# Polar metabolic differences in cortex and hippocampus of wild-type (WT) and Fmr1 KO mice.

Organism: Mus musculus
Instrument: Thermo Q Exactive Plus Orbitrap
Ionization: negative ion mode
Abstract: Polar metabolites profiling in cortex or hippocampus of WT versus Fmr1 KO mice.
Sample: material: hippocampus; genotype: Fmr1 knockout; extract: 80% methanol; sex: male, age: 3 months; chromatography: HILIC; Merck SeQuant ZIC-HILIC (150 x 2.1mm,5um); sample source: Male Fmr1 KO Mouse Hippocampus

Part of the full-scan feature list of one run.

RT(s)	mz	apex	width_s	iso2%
647	633.128	2.5e5	19	-
647	322.930	2.3e5	16	-
647	156.935	1.5e5	17	-
647	187.024	6.1e4	29	-
647	655.110	4.3e4	17	16
647	731.100	4.1e4	19	-
647	143.034	4.1e4	20	-
647	304.061	3.9e4	22	-
647	709.121	3.4e4	15	-
647	122.032	3.3e4	36	-
647	99.044	3.0e4	19	-
647	400.907	4.4e4	13	-
648	148.963	1.4e5	13	-
648	306.068	7.6e4	17	-
648	272.089	7.4e4	24	-
648	334.958	7.1e4	12	-
648	669.061	6.8e4	20	-
648	649.101	5.5e4	18	18
648	259.011	4.7e4	13	-
648	308.978	4.6e4	22	-
648	338.005	4.2e4	26	-
648	218.012	3.5e4	16	-
649	635.124	3.1e4	16	-
650	107.035	3.2e5	7	-
650	96.959	1.9e5	7	-
650	130.040	9.8e4	6	-
650	131.034	9.4e4	13	-
650	148.051	9.4e4	6	-
650	134.035	8.7e4	6	-
650	122.035	7.6e4	6	-
650	133.051	7.4e4	6	-
650	136.051	5.9e4	13	-
650	186.078	5.2e4	6	-
650	474.059	4.9e4	13	-
650	93.008	4.2e4	6	-
651	228.051	3.0e4	16	-
653	121.028	3.3e5	51	-
653	687.108	6.1e4	21	-
653	246.062	4.1e4	15	-
653	306.006	3.8e4	15	-
653	206.030	3.3e4	16	-
653	125.096	3.0e4	15	-
653	588.075	2.9e5	17	6
653	229.046	2.3e5	25	-
653	329.028	4.0e4	16	-
654	293.534	5.0e4	13	-
654	113.034	4.9e4	44	-
654	210.972	3.2e4	10	-
654	220.899	2.9e4	6	-
656	88.987	1.1e5	9	-
656	302.065	4.5e4	13	-
656	288.950	4.1e4	12	-
657	85.028	1.5e5	15	-
657	175.043	5.6e4	6	-
657	561.977	5.5e4	18	-
657	86.023	3.3e4	38	-
658	87.007	2.4e5	6	-
658	132.056	1.9e5	9	-
658	90.970	1.4e5	61	-
658	138.969	1.4e5	6	-
658	91.029	9.5e4	10	-
658	121.051	7.9e4	7	-
660	482.961	7.7e4	19	-
660	92.024	5.5e4	9	-
660	519.995	4.5e4	20	-
660	93.008	3.5e4	7	-
660	371.974	3.8e4	22	-
661	85.028	2.2e5	4	-
661	464.000	1.1e5	20	-
661	95.024	4.6e4	7	-
662	264.952	2.5e5	32	-
663	143.107	2.6e5	12	-
663	123.044	1.7e5	118	-
663	180.521	5.0e4	18	-
663	340.993	4.3e4	19	-
663	191.046	4.2e4	6	-
663	213.142	3.0e4	10	-
664	87.007	2.8e5	6	-
664	336.016	1.9e5	19	2
664	174.936	1.0e5	28	-
664	191.008	6.0e4	22	-
664	194.936	5.5e4	22	-
666	294.993	2.6e5	25	-
666	191.010	1.8e5	13	-
666	372.971	1.5e5	26	-
666	463.986	1.3e5	20	-
666	168.990	5.6e4	25	-
666	190.933	4.5e4	23	-
666	621.038	3.4e4	22	-
667	112.011	1.9e5	25	14
667	404.044	5.0e4	25	-
667	166.065	3.7e4	20	-
669	339.992	1.1e5	25	-
669	194.927	1.0e5	13	-
669	293.997	6.8e4	26	-
669	162.957	6.0e4	177	-
669	154.998	3.8e4	19	-
670	121.028	3.0e5	12	-
670	85.028	2.8e5	13	-
670	109.039	2.4e5	10	-
